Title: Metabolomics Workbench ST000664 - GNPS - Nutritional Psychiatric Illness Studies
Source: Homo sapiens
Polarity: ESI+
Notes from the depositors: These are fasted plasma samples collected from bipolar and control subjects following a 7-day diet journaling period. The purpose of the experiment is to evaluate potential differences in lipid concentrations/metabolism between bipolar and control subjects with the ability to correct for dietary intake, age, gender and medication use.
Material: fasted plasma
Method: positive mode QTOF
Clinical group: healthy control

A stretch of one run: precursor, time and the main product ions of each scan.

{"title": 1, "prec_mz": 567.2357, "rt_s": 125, "data": [[567.2369,100],[549.4413,1],[532.4408,3],[531.4250,2],[513.4428,1],[509.2998,2],[507.3302,1],[489.3271,1],[465.2814,1],[447.2752,5],[429.3258,1],[403.3007,1],[373.0599,1],[372.0569,2],[59.0632,18]]}

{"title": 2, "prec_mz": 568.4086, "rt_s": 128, "data": [[568.4046,10],[510.3552,100],[492.3494,8],[184.0734,22]]}

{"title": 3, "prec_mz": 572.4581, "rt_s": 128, "data": [[572.4646,100],[555.4360,12],[541.3283,3],[537.4458,2],[532.3375,2],[531.1655,28],[474.2644,2],[473.2668,2],[373.2337,16],[372.2316,21],[371.2343,4],[184.0688,3],[178.1161,3],[177.1153,5],[134.0905,3],[133.1006,2],[133.0862,4],[90.0596,2]]}

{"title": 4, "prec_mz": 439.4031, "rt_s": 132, "data": [[422.3565,68],[319.1949,5],[240.1524,79],[239.1494,100],[195.1235,4],[177.1114,6],[134.0892,10],[133.0855,27],[90.0637,5],[89.0607,25]]}

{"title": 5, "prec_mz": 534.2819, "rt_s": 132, "data": [[534.2853,100],[517.3894,7],[475.3040,5],[475.2744,16],[474.2608,10],[298.1333,3],[280.1268,5],[279.1155,3],[238.1596,4],[237.1686,8],[221.1519,3],[135.0749,7],[134.0680,3],[133.0594,9],[121.0944,8],[120.0878,23],[119.0877,30],[104.1092,3]]}

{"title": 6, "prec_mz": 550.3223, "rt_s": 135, "data": [[533.2806,100],[399.2061,6],[133.0655,4],[120.0887,12],[119.0858,22]]}

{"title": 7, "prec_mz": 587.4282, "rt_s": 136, "data": [[587.4235,100],[570.4717,5],[570.4171,3],[552.4880,2],[552.4647,2],[534.4790,20],[527.2170,5],[330.9309,5],[317.2786,4],[317.2629,3],[300.2835,2],[300.2623,7],[282.2534,5],[281.2480,19],[280.2360,4],[264.2428,3],[197.0732,3],[195.0344,19]]}

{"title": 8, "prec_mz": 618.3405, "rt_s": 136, "data": [[618.3420,100],[616.5019,1],[616.4738,1],[559.1671,8],[559.1365,2],[558.4353,2],[533.3513,2],[531.2739,27],[454.1906,1],[397.1996,6],[340.2503,1],[307.1196,2],[302.2192,2],[263.1283,5],[235.1444,2],[133.0665,4],[119.0850,13],[88.0777,10]]}

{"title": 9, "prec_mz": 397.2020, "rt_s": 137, "data": [[397.1992,54],[380.3382,6],[380.2169,15],[356.2570,5],[356.2149,18],[337.2192,8],[314.2188,5],[314.2043,13],[313.2021,5],[296.1980,100],[295.1937,31],[263.1263,6],[197.1265,7],[150.0289,11],[149.0254,15],[135.0800,6],[133.0644,5],[119.0859,46]]}

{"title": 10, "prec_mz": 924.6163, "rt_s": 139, "data": [[924.6096,10],[667.2746,8],[546.3531,6],[531.2596,5],[411.0432,18],[394.3524,100],[377.3234,76],[217.0172,6],[195.1223,31]]}

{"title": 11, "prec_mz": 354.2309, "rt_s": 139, "data": [[354.2298,37],[313.2051,21],[295.1927,100],[233.9864,5],[175.1329,5],[163.1299,4],[103.0758,10]]}

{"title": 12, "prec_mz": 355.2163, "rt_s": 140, "data": [[355.2181,11],[313.2044,16],[295.1938,100]]}

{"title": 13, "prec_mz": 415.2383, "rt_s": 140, "data": [[355.2169,24],[313.2051,19],[295.1940,100]]}

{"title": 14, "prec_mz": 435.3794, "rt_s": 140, "data": [[435.3769,100],[417.3337,2],[417.2905,5],[399.3166,2],[381.3194,8],[377.2112,2],[377.2004,13],[295.2042,11],[195.0362,6],[59.0622,52]]}

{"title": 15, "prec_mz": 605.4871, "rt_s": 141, "data": [[605.4956,100],[588.4476,3],[588.4271,3],[587.4620,3],[587.4210,10],[587.2089,10],[547.3466,6],[504.2142,6],[488.2733,9],[217.0177,30],[195.0432,9],[171.1033,4],[59.0677,6],[59.0614,11]]}

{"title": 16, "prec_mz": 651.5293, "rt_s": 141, "data": [[651.5307,100],[649.3569,1],[634.5264,1],[633.4017,1],[615.1624,1],[607.4124,2],[593.4722,1],[591.4025,1],[547.2888,1],[497.3528,1],[457.3271,3],[395.0688,2],[339.2587,1],[295.1925,1],[201.0505,1],[185.0768,3],[184.0732,12],[59.0637,12]]}

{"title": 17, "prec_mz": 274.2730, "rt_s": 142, "data": [[257.2410,100],[239.2031,12]]}

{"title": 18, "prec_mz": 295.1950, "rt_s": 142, "data": [[295.1935,100],[277.2168,1],[277.2067,1],[237.0853,11],[234.9835,1],[221.1157,1],[211.0989,1],[195.0361,11],[163.0390,1],[134.9797,1],[133.0308,1],[116.9689,4],[71.9546,1],[56.9679,1]]}

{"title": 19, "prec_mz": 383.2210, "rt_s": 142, "data": [[327.1299,13],[323.1765,30],[301.2103,24],[283.1416,6],[267.1236,6],[223.0479,9],[213.0699,5],[211.0503,15],[195.0375,9],[159.0201,10],[147.1180,10],[147.0822,15],[145.0983,5],[119.0848,100],[83.0495,16]]}

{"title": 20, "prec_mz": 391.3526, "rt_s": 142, "data": [[391.3536,97],[373.0574,7],[356.2864,14],[331.0495,12],[279.1634,5],[197.0474,13],[195.0394,13],[167.0335,14],[149.0236,67],[116.9693,8],[71.0867,5],[59.0628,100]]}

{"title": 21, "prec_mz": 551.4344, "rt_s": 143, "data": [[551.4393,100],[534.2920,81],[533.2971,4],[413.1833,6],[357.2884,5],[313.2122,12],[313.1942,6],[309.1359,7],[295.1932,92],[238.1687,9],[237.1659,19],[235.1483,5],[232.9825,7],[134.0690,4],[133.0648,7],[120.0900,5],[119.0851,32],[59.0618,7]]}

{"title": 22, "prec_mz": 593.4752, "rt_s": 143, "data": [[593.4735,100],[576.4652,55],[575.4686,53],[558.4587,69],[557.4525,19],[552.4282,10],[540.4476,9],[539.4349,6],[462.3699,9],[403.3605,8],[399.3064,16],[391.3539,8],[390.3442,11],[389.3381,17],[296.1990,8],[295.1976,8],[279.2334,12],[59.0635,6]]}

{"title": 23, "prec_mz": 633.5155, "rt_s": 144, "data": [[633.5231,100],[631.4137,5],[616.5325,12],[616.2122,8],[616.1743,26],[591.4352,22],[591.4177,4],[573.4169,81],[534.2976,4],[453.1775,6],[377.1997,15],[355.2851,4],[353.2027,4],[100.1158,5],[59.0624,16]]}

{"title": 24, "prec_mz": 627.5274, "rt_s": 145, "data": [[627.5197,100],[610.4966,4],[610.2394,7],[609.4033,2],[592.4598,6],[567.3618,3],[565.3250,2],[554.1826,2],[543.3433,3],[542.3192,2],[506.3395,4],[433.3140,3],[415.2437,3],[239.0092,3],[195.0335,5],[104.1080,2],[97.0782,5],[59.0633,13]]}

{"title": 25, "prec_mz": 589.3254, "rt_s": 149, "data": [[589.3256,100],[587.4501,1],[572.4410,1],[571.4733,1],[547.3588,1],[531.2651,1],[487.2818,1],[395.0600,1],[59.0625,15]]}

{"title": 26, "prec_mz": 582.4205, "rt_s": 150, "data": [[582.4238,11],[524.3712,100],[506.3606,7],[184.0738,12]]}

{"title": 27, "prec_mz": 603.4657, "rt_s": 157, "data": [[603.4636,73],[339.2195,14],[321.2097,100]]}

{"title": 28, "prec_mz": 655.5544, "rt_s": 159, "data": [[638.3063,100],[582.2449,42],[581.2414,9],[526.1830,11]]}

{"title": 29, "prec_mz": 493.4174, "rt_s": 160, "data": [[493.4162,100],[476.3027,28],[420.2243,22],[419.2492,4],[364.1766,20],[363.1898,1],[363.1681,6],[317.2548,5],[308.1103,12],[307.1120,8],[239.0077,4],[101.1207,1],[59.0633,16]]}

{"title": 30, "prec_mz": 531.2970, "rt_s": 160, "data": [[411.1772,13],[397.2006,15],[307.1190,9],[263.1259,15],[243.0992,4],[133.0652,20],[119.0854,100]]}

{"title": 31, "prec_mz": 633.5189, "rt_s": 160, "data": [[633.5154,100],[616.1962,3],[616.1669,11],[615.4332,2],[597.4659,1],[573.1714,1],[571.1897,2],[571.1661,1],[560.1682,1],[534.2991,1],[515.2441,2],[498.1404,1],[373.2301,2],[355.2202,1],[355.2009,1],[353.2024,4],[59.0628,17]]}

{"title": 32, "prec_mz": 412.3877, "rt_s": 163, "data": [[412.3905,100],[377.3414,3],[377.2901,2],[353.2853,2],[353.2699,11],[293.0035,8],[232.9824,7],[218.0211,11],[217.0354,3],[150.0272,4],[121.1046,3],[100.1136,3],[59.0636,40]]}

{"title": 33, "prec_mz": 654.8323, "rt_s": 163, "data": [[638.3095,57],[637.3039,100],[582.2460,21],[581.2426,65],[526.1837,5],[525.1805,20],[393.0864,7],[337.0239,7]]}

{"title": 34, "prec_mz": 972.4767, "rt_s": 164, "data": [[972.4791,15],[654.3325,24],[637.3038,100],[581.2411,17]]}

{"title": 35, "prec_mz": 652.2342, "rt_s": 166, "data": [[635.3198,5],[635.2847,100],[184.0747,9]]}

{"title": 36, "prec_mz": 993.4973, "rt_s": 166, "data": [[993.4981,10],[696.3542,34],[695.3557,64],[662.2893,8],[661.2953,6],[655.3220,6],[654.3301,21],[638.3083,42],[637.3002,100],[582.2431,5],[581.2377,17]]}

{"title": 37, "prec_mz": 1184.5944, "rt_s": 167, "data": [[1184.5970,45],[854.3129,8],[654.3373,5],[637.3067,17],[548.2985,9],[531.2725,100],[397.1983,6]]}

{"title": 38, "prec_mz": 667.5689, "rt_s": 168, "data": [[667.5694,22],[637.3109,6],[581.2391,14],[525.1804,10],[337.2925,100]]}

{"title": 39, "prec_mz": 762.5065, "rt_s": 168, "data": [[762.4996,100],[700.5059,4],[607.4554,3],[450.2340,3],[432.2262,75],[387.2433,3],[369.2303,7],[313.2000,4],[295.1936,17]]}

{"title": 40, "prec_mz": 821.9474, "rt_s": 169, "data": [[821.9589,6],[659.2842,100],[656.8078,23],[654.3364,11],[654.3171,4],[637.3509,5],[637.3022,70],[581.2540,9],[581.2306,12],[353.2566,5]]}

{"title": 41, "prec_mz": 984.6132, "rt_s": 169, "data": [[654.3312,53],[637.3044,100],[581.2438,10]]}

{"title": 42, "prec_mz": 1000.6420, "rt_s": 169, "data": [[1000.6385,36],[880.4974,4],[670.4016,22],[669.9194,6],[659.2808,6],[637.3289,5],[364.3424,100],[347.3173,41],[151.0965,52]]}

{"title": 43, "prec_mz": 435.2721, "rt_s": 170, "data": [[375.2470,19],[353.2657,100],[301.2115,8],[104.9931,8]]}

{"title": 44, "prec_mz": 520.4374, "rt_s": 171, "data": [[503.4107,100],[503.3814,24],[503.3237,16],[503.2358,16],[502.3195,25],[485.3854,11],[467.4075,15],[467.3761,31],[419.3132,10],[326.2852,11],[326.2706,20],[279.2305,41],[251.2046,20],[240.1639,30],[239.1690,18],[239.1569,17],[184.0736,61],[104.1083,15]]}

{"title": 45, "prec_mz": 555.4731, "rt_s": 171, "data": [[555.4717,100],[520.4200,3],[519.4721,2],[497.2738,26],[473.2052,3],[451.2365,33],[421.1874,8],[391.2098,2],[377.1987,6],[372.1022,19],[371.1083,3],[371.0929,6],[356.0716,11],[355.0583,3],[281.0543,6],[267.0036,3],[224.0607,2],[59.0633,21]]}

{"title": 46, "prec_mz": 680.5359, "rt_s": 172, "data": [[663.4485,27],[607.3763,11],[551.3310,7],[515.9013,6],[515.3965,56],[495.2592,9],[350.3170,43],[350.2571,61],[349.3143,54],[348.3104,32],[333.2883,95],[332.2891,100],[331.2841,78],[315.2799,42],[314.2778,77],[313.2736,53],[240.2390,6],[239.2361,15]]}

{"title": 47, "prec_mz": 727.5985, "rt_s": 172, "data": [[727.6001,100],[710.4827,2],[710.4545,2],[669.3265,2],[563.2438,2],[533.4498,6],[533.3177,6],[533.2966,5],[397.2935,3],[397.2767,1],[397.2246,4],[396.2351,2],[395.0603,1],[253.0878,2],[196.0415,3],[195.0353,14],[184.0765,3],[59.0632,14]]}

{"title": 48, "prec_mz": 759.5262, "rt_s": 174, "data": [[759.5322,100],[699.5063,34],[625.4706,11],[607.4599,8],[429.2523,80],[387.2423,6],[369.2354,7],[313.2051,6],[295.1945,25],[184.0744,6]]}

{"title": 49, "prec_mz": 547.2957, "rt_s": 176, "data": [[547.2908,35],[529.4330,7],[511.4052,4],[488.2785,5],[487.3087,4],[487.0362,9],[445.0264,6],[427.0059,21],[353.2680,7],[253.0853,5],[217.0192,100],[195.0363,10]]}

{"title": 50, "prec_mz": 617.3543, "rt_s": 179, "data": [[617.3601,100],[615.4789,3],[600.4260,3],[558.1672,41],[557.3536,3],[557.1672,2],[555.2214,5],[532.3591,2],[499.1488,6],[463.2137,7],[451.2003,2],[339.2541,7],[337.2377,17],[321.2102,2],[283.2562,4],[282.2549,5],[184.0753,3],[59.0637,8]]}

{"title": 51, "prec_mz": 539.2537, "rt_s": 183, "data": [[539.2562,100],[522.4384,12],[522.4158,20],[521.3922,23],[521.3712,9],[504.4267,6],[504.4067,4],[483.1815,9],[477.2437,9],[231.0776,23],[223.1566,6],[184.0736,30],[175.0177,11],[159.0813,35],[141.0740,9],[131.0870,14],[107.0513,7],[104.1096,4]]}

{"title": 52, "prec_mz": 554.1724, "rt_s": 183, "data": [[554.1722,22],[537.1445,8],[371.1019,100],[355.0672,78],[297.0788,9],[284.9998,5],[281.0527,23],[268.9641,4],[266.9946,21],[225.0436,5],[223.0631,29],[207.0304,13],[73.0486,5]]}

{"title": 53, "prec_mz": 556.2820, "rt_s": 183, "data": [[539.4344,6],[539.2519,100],[539.1411,8],[483.1928,8],[483.1775,5],[373.0992,33],[372.0992,14],[371.0966,13],[357.0674,28],[356.0701,7],[355.0652,6],[281.0570,7],[231.0796,5],[225.0608,8],[223.0638,8],[208.0306,5],[175.0161,7],[159.0809,22]]}

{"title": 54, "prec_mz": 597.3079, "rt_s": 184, "data": [[597.3078,100],[579.5306,2],[579.4897,8],[562.5062,8],[562.4825,11],[561.4808,5],[548.3492,2],[544.4783,8],[526.4761,1],[437.4044,2],[425.3527,1],[317.2672,3],[299.2589,4],[294.2538,1],[281.2487,6],[263.2528,2],[155.1459,1],[59.0630,16]]}

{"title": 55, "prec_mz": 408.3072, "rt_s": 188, "data": [[408.3119,99],[406.3008,37],[391.3401,51],[391.2943,32],[373.3071,18],[362.3174,22],[355.3043,20],[266.1700,27],[250.1783,100],[221.1714,54],[220.1682,16],[206.1550,13],[195.1215,71],[195.0407,13],[150.0886,24],[149.0246,25],[94.0246,23],[81.0188,14]]}

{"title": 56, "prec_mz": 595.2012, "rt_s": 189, "data": [[595.1955,55],[578.4882,24],[577.4830,11],[577.4550,6],[560.4724,100],[559.4746,44],[559.4432,6],[542.4464,12],[535.2518,6],[515.4169,12],[461.2259,9],[430.9362,7],[401.1948,51],[291.2292,4],[280.2331,7],[279.2282,6],[195.0345,8],[59.0630,35]]}

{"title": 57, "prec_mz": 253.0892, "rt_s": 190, "data": [[253.0888,11],[195.0358,100],[134.9773,5],[116.9681,64],[59.0626,34]]}

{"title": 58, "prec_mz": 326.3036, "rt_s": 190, "data": [[326.3027,100],[309.2481,7],[309.2134,4],[284.1487,1],[88.0769,14],[71.0872,3],[70.0664,1],[57.0715,1]]}

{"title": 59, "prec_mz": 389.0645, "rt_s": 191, "data": [[389.0654,8],[371.0562,23],[195.0356,100],[134.9776,5],[116.9681,25]]}

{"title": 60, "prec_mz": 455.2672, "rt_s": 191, "data": [[455.2655,57],[395.2494,21],[339.2249,14],[321.2087,100]]}

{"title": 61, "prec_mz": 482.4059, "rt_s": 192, "data": [[482.4012,100],[465.3727,37],[447.3868,8],[283.1758,96],[227.2005,7],[177.1127,13],[133.0867,28],[89.0623,5]]}

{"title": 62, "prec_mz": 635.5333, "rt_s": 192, "data": [[635.5332,100],[618.1898,3],[617.4811,2],[599.3954,2],[582.4115,3],[575.2789,3],[573.1838,2],[571.4752,2],[517.2714,4],[441.3096,2],[383.3129,1],[373.2276,2],[355.2207,7],[319.1961,2],[195.0391,2],[178.0924,2],[177.0916,6],[59.0629,14]]}

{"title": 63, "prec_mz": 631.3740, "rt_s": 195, "data": [[631.3718,100],[614.2000,3],[613.2730,1],[573.4574,2],[573.3337,3],[540.2422,1],[532.2769,2],[505.9706,2],[437.1935,3],[253.0887,4],[195.0373,6],[161.1346,1],[59.0627,11]]}

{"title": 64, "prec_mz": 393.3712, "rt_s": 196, "data": [[376.2807,8],[376.2519,14],[352.3146,100],[351.3107,9],[261.1526,7],[217.0175,20],[168.0334,5],[167.0359,5],[149.0246,42],[133.1041,7],[113.1292,6],[97.1107,10],[57.0710,7]]}

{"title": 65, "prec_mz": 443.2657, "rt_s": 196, "data": [[443.2642,40],[401.2564,5],[383.2467,29],[341.2368,26],[327.2202,8],[323.2254,100],[309.2104,34]]}

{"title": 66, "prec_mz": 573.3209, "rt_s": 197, "data": [[573.3153,100],[556.3085,23],[555.4410,18],[532.2304,4],[532.2167,13],[520.4843,18],[473.3501,21],[279.2347,6],[237.0915,6],[217.0175,11],[195.0385,50],[175.1040,15],[161.1316,38],[133.0979,15],[119.0919,7],[119.0809,4],[116.9665,4],[59.0627,9]]}

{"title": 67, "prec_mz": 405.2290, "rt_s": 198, "data": [[405.2269,100],[345.2226,3],[341.2326,7],[323.2275,37],[314.2822,3],[195.0465,6],[173.1306,2],[83.0873,5],[59.0608,4]]}

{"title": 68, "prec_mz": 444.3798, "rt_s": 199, "data": [[444.3773,84],[384.2517,23],[342.2372,20],[341.2372,8],[324.2278,100],[323.2252,29],[310.2119,19],[100.1120,5],[59.0623,71]]}

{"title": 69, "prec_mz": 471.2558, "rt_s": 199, "data": [[471.2530,100],[454.3031,5],[436.3752,3],[436.2909,15],[328.2928,29],[327.2870,6],[195.0354,3],[165.0253,2],[127.0152,2]]}

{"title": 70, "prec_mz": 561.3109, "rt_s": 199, "data": [[561.3048,31],[501.2723,11],[367.2849,4],[217.0170,100]]}

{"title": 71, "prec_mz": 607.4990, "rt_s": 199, "data": [[607.4948,69],[547.3206,6],[341.2339,16],[323.2239,100]]}

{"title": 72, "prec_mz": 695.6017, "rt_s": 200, "data": [[695.5922,34],[635.4466,12],[580.5333,13],[429.0436,7],[411.0391,19],[351.3076,100],[350.3074,5],[329.2378,5],[217.0146,9]]}

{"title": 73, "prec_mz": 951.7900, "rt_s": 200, "data": [[951.7874,17],[891.7686,13],[685.5182,5],[667.5137,100],[607.4912,15],[323.2262,5],[309.2144,5]]}

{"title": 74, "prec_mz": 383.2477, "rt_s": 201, "data": [[383.2508,15],[341.2351,18],[323.2254,100]]}
